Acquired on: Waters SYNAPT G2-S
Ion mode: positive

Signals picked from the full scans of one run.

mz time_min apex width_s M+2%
768.706 11.59 5.3e2 31 -
844.688 11.59 5.1e2 24 -
731.577 11.59 4.8e2 17 -
834.758 11.59 4.8e2 7 -
512.378 11.59 4.7e2 43 -
726.624 11.59 4.6e2 29 -
821.744 11.59 4.2e2 14 -
675.518 11.59 4.2e2 19 -
920.704 11.59 4.1e2 20 -
806.721 11.59 4.1e2 34 -
764.558 11.60 9.8e2 14 -
726.536 11.60 6.5e2 24 -
827.631 11.60 4.7e2 32 -
1019.774 11.62 9.6e3 4 22
327.253 11.62 6.6e3 6 -
1035.750 11.62 3.7e3 4 35
462.394 11.62 6.2e2 3 -
776.532 11.62 5.5e2 12 -
827.646 11.62 4.2e2 11 -
820.623 11.64 8.0e2 33 -
533.304 11.64 4.3e2 21 -
284.331 11.66 8.8e2 55 -
820.652 11.66 4.7e2 14 -
791.580 11.66 4.5e2 44 -
363.311 11.66 4.2e2 31 -
357.211 11.69 9.0e2 71 -
920.749 11.69 5.2e2 11 -
550.342 11.71 6.3e2 58 -
831.683 11.71 4.9e2 17 -
748.553 11.71 4.4e2 17 -
638.552 11.71 4.2e2 8 -
818.605 11.71 4.2e2 11 -
816.589 11.72 8.0e2 22 -
601.436 11.72 4.6e2 10 -
478.925 11.72 4.2e2 16 -
640.586 11.74 5.3e3 7 11
722.551 11.74 2.3e3 11 -
666.603 11.74 9.3e2 18 -
820.738 11.74 6.5e2 19 -
583.405 11.74 5.1e2 42 -
792.706 11.74 5.1e2 28 -
771.563 11.74 4.5e2 41 -
761.600 11.74 4.2e2 25 -
696.649 11.76 2.0e3 11 -
789.636 11.76 6.7e2 17 -
866.690 11.76 5.6e2 14 -
283.263 11.76 4.9e2 30 -
870.707 11.76 4.5e2 16 -
747.565 11.76 4.5e2 7 -
482.405 11.76 4.2e2 17 -
729.564 11.76 4.1e2 38 -
950.716 11.78 7.1e2 12 -
258.279 11.78 6.4e2 25 -
764.550 11.78 4.3e2 11 -
821.624 11.79 5.4e2 19 -
906.683 11.81 7.7e2 12 -
424.996 11.81 5.9e2 45 -
240.232 11.81 5.4e2 50 -
813.694 11.81 4.6e2 47 -
610.576 11.83 1.1e3 7 -
123.044 11.83 4.8e2 60 -
323.058 11.86 5.4e3 62 -
796.737 11.86 1.3e3 15 -
340.085 11.86 1.2e3 40 -
367.022 11.86 9.9e2 42 -
848.767 11.86 8.9e2 30 -
818.670 11.86 8.7e2 10 -
645.459 11.86 7.9e2 14 -
834.749 11.86 6.8e2 14 -
855.686 11.86 5.1e2 17 -
335.126 11.86 4.8e2 11 -
594.368 11.86 4.8e2 29 -
354.284 11.86 4.6e2 13 -
815.641 11.86 4.5e2 7 -
717.566 11.86 4.2e2 22 -
689.485 11.87 8.0e2 24 -
702.532 11.87 5.2e2 29 -
821.738 11.87 4.3e2 31 -
864.676 11.89 6.0e2 56 -
946.751 11.89 5.5e2 14 -
668.614 11.89 5.0e2 14 -
728.602 11.89 4.3e2 15 -
420.041 11.91 1.7e3 58 -
745.539 11.91 6.8e2 25 -
792.593 11.91 6.4e2 8 -
446.978 11.91 5.2e2 37 -
439.193 11.91 4.4e2 29 -
418.264 11.91 4.2e2 28 -
614.483 11.91 4.1e2 57 -
505.186 11.92 5.2e2 11 -
902.728 11.92 4.4e2 48 -
689.474 11.92 4.4e2 14 -
666.639 11.94 8.5e2 10 -
843.692 11.94 6.9e2 11 -
921.727 11.94 5.7e2 11 -
900.798 11.94 4.6e2 44 -
818.645 11.94 4.3e2 10 -
862.658 11.96 8.9e2 8 -
489.283 11.96 7.2e2 11 -
863.651 11.96 4.9e2 16 -
